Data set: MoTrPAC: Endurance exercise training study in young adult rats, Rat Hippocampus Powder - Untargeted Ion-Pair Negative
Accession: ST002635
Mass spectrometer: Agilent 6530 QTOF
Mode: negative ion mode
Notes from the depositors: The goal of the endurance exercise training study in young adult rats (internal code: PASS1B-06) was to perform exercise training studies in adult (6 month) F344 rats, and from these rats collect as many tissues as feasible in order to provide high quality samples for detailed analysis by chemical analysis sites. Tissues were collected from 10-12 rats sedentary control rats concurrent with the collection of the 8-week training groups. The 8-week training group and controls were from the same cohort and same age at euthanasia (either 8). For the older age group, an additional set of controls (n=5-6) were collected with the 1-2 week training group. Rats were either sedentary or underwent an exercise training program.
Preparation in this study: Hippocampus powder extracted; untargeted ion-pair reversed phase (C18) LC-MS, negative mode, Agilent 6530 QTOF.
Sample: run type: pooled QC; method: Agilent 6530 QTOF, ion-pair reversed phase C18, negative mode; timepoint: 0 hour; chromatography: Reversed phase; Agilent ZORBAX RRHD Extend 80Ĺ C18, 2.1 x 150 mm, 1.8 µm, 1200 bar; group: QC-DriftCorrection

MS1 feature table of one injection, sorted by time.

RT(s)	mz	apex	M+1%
1016	877.550	1.2e3	-
1016	484.275	1.2e3	-
1017	1054.228	1.3e3	-
1018	1018.012	2.8e3	104
1018	547.395	1.6e3	-
1018	815.595	1.5e3	-
1019	957.121	1.2e3	-
1020	1019.014	1.8e3	-
1021	513.229	5.3e3	40
1021	571.265	2.7e3	-
1021	535.222	2.6e3	-
1021	1029.876	2.0e3	-
1021	572.263	1.9e3	-
1021	359.296	1.2e3	-
1021	434.228	1.2e3	-
1022	757.473	5.7e3	61
1022	873.776	4.7e3	78
1022	1021.738	4.2e3	84
1022	734.506	3.7e3	52
1022	447.271	2.9e3	26
1022	835.526	2.3e3	57
1022	516.204	1.9e3	-
1022	671.522	1.9e3	67
1022	731.533	1.8e3	-
1022	639.399	1.7e3	-
1022	536.201	1.7e3	-
1022	796.515	1.5e3	-
1022	538.196	1.3e3	-
1022	1048.321	1.2e3	-
1023	507.280	3.4e3	49
1023	794.529	2.4e3	79
1023	453.220	2.2e3	-
1023	674.495	2.0e3	-
1023	613.560	1.9e3	52
1023	985.831	1.9e3	51
1023	851.538	1.8e3	-
1023	890.524	1.6e3	-
1023	900.291	1.3e3	-
1024	450.245	5.1e3	31
1024	570.263	4.3e3	-
1024	533.222	3.9e3	-
1024	843.556	2.3e3	-
1024	737.483	1.9e3	70
1024	515.230	1.8e3	-
1024	983.815	1.5e3	67
1024	532.248	1.4e3	-
1025	1030.876	1.7e3	-
1025	752.262	1.4e3	-
1025	754.497	1.4e3	-
1025	933.513	1.3e3	-
1025	931.528	1.3e3	-
1025	767.552	1.2e3	-
1025	595.231	1.2e3	-
1026	917.978	2.9e3	-
1026	465.176	1.9e3	-
1027	947.970	2.2e3	141
1027	534.224	1.9e3	-
1027	958.967	1.7e3	86
1027	859.539	1.3e3	-
1027	951.158	1.3e3	-
1028	575.237	5.5e3	36
1028	391.284	1.9e3	-
1028	615.537	1.6e3	-
1028	394.259	1.6e3	-
1028	564.346	1.6e3	-
1028	593.551	1.5e3	-
1029	457.242	3.1e3	-
1029	917.545	2.1e3	-
1029	918.484	1.5e3	-
1029	494.331	1.3e3	-
1029	780.554	1.3e3	-
1030	814.597	2.2e3	-
1030	454.267	2.1e3	-
1030	933.504	1.7e3	-
1030	1121.169	1.6e3	-
1030	601.261	1.3e3	-
1031	559.236	1.2e3	-
1031	903.102	1.2e3	-
1032	1031.103	1.2e3	-
1033	1105.526	4.1e3	83
1033	1138.013	2.5e3	-
1033	1105.039	2.4e3	-
1033	599.254	2.3e3	-
1033	1051.130	1.5e3	-
1033	848.597	1.4e3	-
1033	833.535	1.4e3	-
1034	446.331	2.9e3	-
1034	1158.999	2.6e3	119
1034	729.088	1.4e3	-
1034	958.623	1.3e3	-
1035	1095.024	4.8e3	103
1035	1085.172	1.5e3	-
1036	1063.123	5.4e3	-
1036	409.311	2.6e3	-
1036	1137.511	2.3e3	-
1036	960.083	1.7e3	-
1036	784.056	1.3e3	-
1036	929.975	1.2e3	-
1037	913.518	1.4e3	-
1038	1065.133	3.0e3	33
1038	734.613	1.3e3	-
1039	472.346	3.1e3	-
1039	863.571	1.4e3	-
1039	1145.183	1.2e3	-
1040	833.547	1.2e3	-
1041	798.533	1.2e3	-
1042	815.599	1.5e3	-
1043	1105.492	1.3e3	-
1043	914.575	1.2e3	-
1045	906.565	1.6e3	-
1045	841.570	1.5e3	-
1045	339.199	1.2e3	-
1046	886.586	1.9e3	-
1046	893.579	1.3e3	-
1047	532.011	1.2e3	-
